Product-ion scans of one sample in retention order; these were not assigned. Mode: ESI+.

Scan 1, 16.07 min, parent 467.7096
over 70%:
239.1062 / 283.1486 / 355.0410 / 421.2884 / 423.1978 / 451.2574
30 to 70%:
259.0566 / 449.3041 / 463.1453
10 to 30%:
284.1448 / 311.0834 / 324.7094 / 327.2163 / 405.2363

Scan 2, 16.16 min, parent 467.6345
over 70%:
423.1964 / 451.2108
30 to 70%:
239.0958 / 258.9464 / 283.1284 / 311.0872 / 354.9629 / 421.1096 / 421.2987 / 450.4247
10 to 30%:
149.1448 / 215.0826 / 448.2717 / 449.2726

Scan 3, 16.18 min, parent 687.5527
over 70%:
517.3575
30 to 70%:
405.1645
10 to 30%:
600.2297 / 643.2546
up to 10%:
449.2385 / 495.2174 / 513.1484 / 547.4097 / 599.1559 / 601.2697 / 625.3038 / 667.4056 / 669.4315 / 685.3706

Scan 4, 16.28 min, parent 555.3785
over 70%:
298.2965
30 to 70%:
511.1730
10 to 30%:
283.1648 / 299.3193 / 300.2733 / 347.1388 / 387.1442 / 470.0808 / 493.1109 / 509.5857 / 520.6470 / 535.4828 / 536.4871 / 539.3590

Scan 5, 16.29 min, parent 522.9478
over 70%:
270.3210 / 298.3027
10 to 30%:
271.3198 / 299.3135
up to 10%:
171.0162 / 185.1520 / 268.1807 / 272.3212 / 295.1154 / 296.3327 / 313.1614 / 453.2604 / 504.3600 / 507.3640

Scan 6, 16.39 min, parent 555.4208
over 70%:
298.2736
10 to 30%:
257.2031 / 299.3641 / 300.3383 / 327.2160 / 361.1795 / 387.1142 / 388.0688 / 423.1842 / 511.1506 / 520.4791 / 536.4208 / 537.4882 / 539.3513

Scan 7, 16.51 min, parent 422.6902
over 70%:
336.2548
30 to 70%:
134.0734 / 337.2270
10 to 30%:
148.0931
up to 10%:
135.0979 / 195.1389 / 296.1806 / 297.2030 / 322.2395 / 338.2429 / 350.2225 / 351.3013 / 352.2286 / 378.3171

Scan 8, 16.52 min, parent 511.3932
over 70%:
283.1350 / 343.0958 / 371.1775 / 467.2379
30 to 70%:
256.2463 / 257.3176 / 327.1087 / 465.4023 / 492.3662 / 493.2362 / 495.2335
10 to 30%:
303.1404 / 397.2403 / 494.5303

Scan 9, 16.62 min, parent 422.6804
over 70%:
336.2268
30 to 70%:
337.2749
10 to 30%:
134.1189 / 148.0639 / 350.2473
up to 10%:
296.2145 / 322.2194 / 323.1961 / 338.1132 / 351.2089 / 364.2213 / 365.2070

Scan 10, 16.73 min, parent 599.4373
over 70%:
555.2321
30 to 70%:
597.2760
10 to 30%:
343.2205 / 423.0695 / 432.3316 / 493.2932 / 511.1631 / 512.2224 / 538.2652 / 556.2549 / 565.2934 / 580.5062 / 581.2247 / 582.1528

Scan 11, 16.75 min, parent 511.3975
over 70%:
327.1722 / 343.0557 / 467.1770
30 to 70%:
283.1323 / 303.0624 / 371.1501 / 442.0130 / 465.3322 / 468.2759 / 493.3211 / 495.2930 / 507.2640
10 to 30%:
425.1261 / 491.2988

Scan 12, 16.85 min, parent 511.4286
over 70%:
283.1969 / 343.0525 / 467.1745 / 495.3209
30 to 70%:
303.0806 / 327.1953 / 371.1104 / 425.0460 / 465.3634 / 468.2393 / 491.4380 / 493.2982 / 494.5150 / 499.2104

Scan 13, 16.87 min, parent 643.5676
over 70%:
599.2020 / 609.4418
30 to 70%:
474.0872 / 475.1515 / 551.3323
10 to 30%:
254.9365 / 362.2441 / 511.1835 / 537.2715 / 539.1803 / 556.2698 / 574.8613 / 625.3341 / 641.3738

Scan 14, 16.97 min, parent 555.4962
over 70%:
298.2803
30 to 70%:
327.1594 / 371.1659 / 511.2686 / 536.5068
10 to 30%:
283.2177 / 386.1167 / 427.2469 / 453.1781 / 493.3008 / 509.5409 / 537.2224 / 537.5273 / 538.0428

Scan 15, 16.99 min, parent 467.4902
over 70%:
239.0768 / 283.1052
30 to 70%:
259.0173 / 354.9354 / 409.3295 / 421.2053 / 423.2554 / 451.1674
10 to 30%:
215.0882 / 311.1893 / 422.2721 / 450.5114 / 451.3526 / 463.3157

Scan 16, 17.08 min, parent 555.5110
over 70%:
298.2625
30 to 70%:
511.2358
10 to 30%:
299.2749 / 300.2162 / 327.1853 / 357.1176 / 371.1401 / 538.3611
up to 10%:
273.1478 / 328.1161 / 468.1054 / 471.1537 / 536.5815 / 537.3109

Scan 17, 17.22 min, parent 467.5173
over 70%:
421.2863
30 to 70%:
239.1477 / 259.0145 / 283.0991 / 355.1149 / 423.1967 / 451.2419
10 to 30%:
149.1482 / 238.0843 / 311.0449 / 401.0572 / 422.2304 / 424.4768 / 449.0821

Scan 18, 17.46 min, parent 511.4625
over 70%:
327.1392 / 343.0593 / 465.2637 / 467.2617
30 to 70%:
177.1062 / 283.1007 / 343.7705 / 371.0709 / 428.0163 / 493.3564 / 495.2522
10 to 30%:
256.2338 / 405.1668 / 425.1566

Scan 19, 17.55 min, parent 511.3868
over 70%:
283.1508 / 467.1843
30 to 70%:
327.1546 / 343.7198 / 423.1336 / 493.4365 / 495.3129
10 to 30%:
259.1723 / 342.8168 / 373.0922 / 449.2734 / 494.4426 / 494.8559 / 501.9281

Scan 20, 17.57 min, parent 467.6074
over 70%:
283.1008 / 421.2517 / 451.2075
30 to 70%:
214.9572 / 239.0712 / 242.9116 / 259.0343 / 259.3174 / 335.1625 / 355.0723 / 381.1355 / 423.0825 / 449.3037 / 452.2032

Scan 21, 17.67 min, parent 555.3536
over 70%:
298.3305
30 to 70%:
300.1966 / 511.2210 / 536.4302 / 537.3749
10 to 30%:
296.0664 / 297.1866 / 299.2967 / 313.1557 / 344.2203 / 361.1734 / 371.0994 / 469.0701 / 495.2452

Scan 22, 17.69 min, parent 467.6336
over 70%:
451.2660
30 to 70%:
239.0287 / 283.0884 / 421.1741 / 423.2576 / 449.2691 / 462.4882
10 to 30%:
175.0884 / 189.0181 / 355.0336 / 448.4098 / 463.1189 / 463.7367 / 465.2139

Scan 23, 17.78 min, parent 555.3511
over 70%:
298.2769
10 to 30%:
222.0783 / 237.0728 / 282.2646 / 296.2209 / 297.2485 / 299.2684 / 371.1211 / 428.1479 / 511.2613 / 537.1417 / 539.1600
up to 10%:
467.2809 / 512.2064

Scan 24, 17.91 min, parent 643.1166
over 70%:
599.2607
30 to 70%:
405.2452 / 427.2691 / 459.1490 / 493.2177 / 571.6782 / 605.4949 / 622.8366 / 623.5330 / 626.5651 / 627.8986 / 633.4380 / 639.3200 / 641.2584

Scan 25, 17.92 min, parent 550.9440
over 70%:
296.2863
30 to 70%:
298.3188 / 533.2220
10 to 30%:
282.2606 / 294.2894 / 300.2616 / 465.1597 / 534.2199 / 534.5677
up to 10%:
226.9612 / 420.1345 / 476.2724 / 531.3524 / 535.2587

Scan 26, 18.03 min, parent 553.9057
over 70%:
296.2462
30 to 70%:
298.3279 / 300.2494
10 to 30%:
282.2733 / 297.2693 / 534.3922 / 536.5885
up to 10%:
299.3220 / 531.1074 / 533.1801 / 534.8590 / 537.3611 / 540.6923 / 548.7973

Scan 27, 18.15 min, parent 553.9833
over 70%:
296.2654
30 to 70%:
297.2306 / 298.2902
10 to 30%:
282.2903 / 300.3007 / 511.2230 / 534.6511 / 536.5588
up to 10%:
299.3688 / 467.0963 / 525.3387 / 530.4893 / 535.1917 / 543.6776

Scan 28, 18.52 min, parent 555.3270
over 70%:
511.2015
30 to 70%:
297.3685 / 298.3205 / 299.2747 / 362.8042 / 492.0033 / 513.9777 / 532.8339 / 537.1934 / 540.6241 / 541.9594 / 543.2227 / 546.3669 / 553.7596

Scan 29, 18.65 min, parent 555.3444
over 70%:
362.8364 / 511.2589
30 to 70%:
361.8537 / 363.9071 / 475.0857 / 492.3851 / 510.0228 / 532.0787 / 533.6461 / 536.3131 / 542.4281 / 542.8695 / 545.9777 / 552.7148

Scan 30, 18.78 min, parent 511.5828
over 70%:
502.7286
30 to 70%:
485.1867 / 490.9792 / 502.1633
10 to 30%:
414.1830 / 467.1707 / 488.5467 / 492.0725 / 493.1966 / 494.9841 / 495.2874 / 499.1006 / 503.3155 / 504.0071

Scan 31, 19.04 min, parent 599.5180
over 70%:
303.1782 / 537.3047 / 553.5876 / 574.2175
30 to 70%:
291.1776 / 397.9593 / 405.2739 / 449.3343 / 528.4594 / 536.9280 / 545.5836 / 563.7429 / 573.4596 / 581.1167

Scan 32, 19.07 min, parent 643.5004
over 70%:
511.3343 / 545.2099 / 559.6156 / 581.5219 / 599.3345
30 to 70%:
477.7227 / 538.2100 / 555.1376 / 582.1469 / 597.8987 / 620.3348 / 625.6467 / 627.4906 / 629.3970

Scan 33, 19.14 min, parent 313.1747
over 70%:
151.1410
30 to 70%:
109.1175 / 117.1158 / 123.1536 / 135.1151 / 149.0842 / 165.1472 / 221.1153 / 239.2427 / 251.9143 / 253.1408 / 257.2230 / 289.7693 / 293.0715

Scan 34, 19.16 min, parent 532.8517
over 70%:
189.1009 / 489.2458 / 513.0115 / 513.7115
30 to 70%:
176.9906 / 215.1336 / 327.1781 / 339.1816 / 375.2093 / 486.1581 / 492.9669 / 515.2407 / 521.7094 / 525.7407

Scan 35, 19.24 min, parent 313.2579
over 70%:
163.0533 / 239.0434
30 to 70%:
109.1211 / 133.0576 / 235.1784 / 250.9907 / 257.1595 / 266.1156 / 277.2719 / 283.7407 / 289.0547 / 294.2037 / 295.8037 / 309.7406

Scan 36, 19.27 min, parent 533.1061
over 70%:
445.1130
30 to 70%:
189.0225 / 277.2668 / 327.1093 / 339.1780 / 401.0992 / 512.6849 / 514.3655 / 516.4071
10 to 30%:
177.0648 / 427.4018 / 488.5531 / 503.1154 / 513.5845

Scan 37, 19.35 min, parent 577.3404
over 70%:
283.0905 / 569.3970
30 to 70%:
237.2407 / 339.0844 / 416.8607 / 445.2110 / 489.2365 / 533.2690 / 534.2094 / 558.5231 / 563.5601 / 569.7769
10 to 30%:
170.9903 / 295.0047

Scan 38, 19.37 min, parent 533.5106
over 70%:
361.9044 / 461.7756 / 489.1812 / 513.7117 / 519.7406
30 to 70%:
215.1758 / 232.0531 / 250.9077 / 252.0331 / 339.0719 / 490.2383 / 514.7542 / 521.6616 / 531.4814

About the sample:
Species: Fungi
Instrument: amaZon X
Preparation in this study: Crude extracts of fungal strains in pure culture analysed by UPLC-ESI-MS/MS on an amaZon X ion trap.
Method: UPLC-ESI-MS/MS, amaZon X
Material: crude extract of pure fungal culture
Setting: root endosphere isolate
Dataset: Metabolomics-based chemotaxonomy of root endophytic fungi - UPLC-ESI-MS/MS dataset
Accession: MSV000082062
